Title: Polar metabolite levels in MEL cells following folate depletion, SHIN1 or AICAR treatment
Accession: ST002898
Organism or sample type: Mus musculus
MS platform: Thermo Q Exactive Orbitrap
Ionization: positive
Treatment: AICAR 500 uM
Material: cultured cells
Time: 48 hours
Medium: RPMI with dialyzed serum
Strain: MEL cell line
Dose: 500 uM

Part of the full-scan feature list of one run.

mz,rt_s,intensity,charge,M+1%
536.505,99,3.1e5,-,-
858.599,100,1.5e6,1,58
880.586,100,1.4e6,1,55
538.520,100,1.4e6,1,41
654.332,100,1.4e6,1,48
369.352,100,1.2e6,1,24
429.373,100,1.2e6,1,25
663.454,100,1.1e6,1,62
786.526,100,1.1e6,-,-
680.479,100,1.0e6,1,60
878.570,100,9.7e5,1,44
882.600,100,9.3e5,1,55
928.591,100,9.1e5,1,64
930.606,100,8.4e5,-,-
734.499,100,7.1e5,-,-
612.556,100,6.9e5,1,52
599.504,100,6.5e5,-,-
758.030,100,6.3e5,-,-
567.439,100,6.1e5,-,-
646.614,100,6.0e5,-,-
611.465,100,5.4e5,-,-
520.509,100,5.1e5,1,39
770.048,100,4.9e5,-,-
761.516,100,4.6e5,-,-
819.572,100,4.4e5,-,-
826.594,100,4.0e5,-,-
84.060,100,3.8e5,-,-
92.507,100,3.7e5,-,-
437.346,100,3.5e5,-,-
447.347,100,2.9e5,-,-
463.378,100,2.9e5,-,-
911.564,100,2.7e5,-,-
523.413,100,2.7e5,-,-
445.368,100,2.5e5,1,15
748.524,102,2.0e6,-,-
769.554,102,2.0e6,-,-
722.511,102,1.8e6,1,50
818.606,102,1.8e6,1,44
752.521,102,1.7e6,-,-
279.159,102,1.7e6,1,21
852.554,102,1.3e6,1,44
610.184,102,1.3e6,-,-
703.510,102,1.2e6,-,-
793.556,102,1.2e6,-,-
828.553,102,1.1e6,-,-
190.050,102,8.3e5,-,-
637.468,102,8.2e5,-,-
611.185,102,8.1e5,1,54
89.618,102,7.4e5,-,-
685.204,102,7.1e5,-,-
92.509,102,6.5e5,-,-
577.744,102,6.4e5,-,-
862.629,102,6.1e5,-,-
533.718,102,6.1e5,3,68
822.599,102,5.9e5,-,-
89.953,102,5.6e5,-,-
686.200,102,5.1e5,-,-
702.214,102,5.0e5,-,-
89.841,102,4.9e5,-,-
90.066,102,4.3e5,-,-
84.731,102,4.3e5,-,-
740.558,102,4.1e5,-,-
87.063,102,3.9e5,-,-
615.454,102,3.7e5,-,-
494.348,102,3.7e5,-,-
89.953,102,3.4e5,-,-
82.950,102,3.4e5,-,-
509.699,102,3.0e5,-,-
519.043,102,2.9e5,3,139
446.304,102,2.9e5,-,-
524.504,102,2.7e5,1,12
79.840,102,2.6e5,-,-
536.166,102,4.7e5,1,56
84.283,103,1.7e6,-,-
860.615,103,1.3e6,1,58
821.622,103,1.3e6,-,-
818.569,103,1.0e6,-,-
436.342,103,9.8e5,-,-
700.527,103,8.4e5,-,-
795.571,103,8.2e5,-,-
747.535,103,8.1e5,-,-
863.635,103,6.1e5,-,-
758.222,103,5.9e5,1,73
413.266,103,5.6e5,-,-
548.394,103,5.4e5,3,73
167.034,103,5.3e5,-,-
628.194,103,5.0e5,-,-
371.101,103,4.3e5,-,-
539.384,103,3.1e5,-,-
336.311,103,3.1e5,-,-
416.268,103,3.0e5,-,-
420.319,103,2.7e5,-,-
261.149,103,2.7e5,-,-
85.841,103,2.6e5,-,-
85.170,103,2.6e5,-,-
548.347,103,2.6e5,-,-
81.393,105,1.9e6,-,-
684.203,105,1.1e6,-,-
760.656,105,9.4e5,-,-
820.583,105,9.3e5,1,47
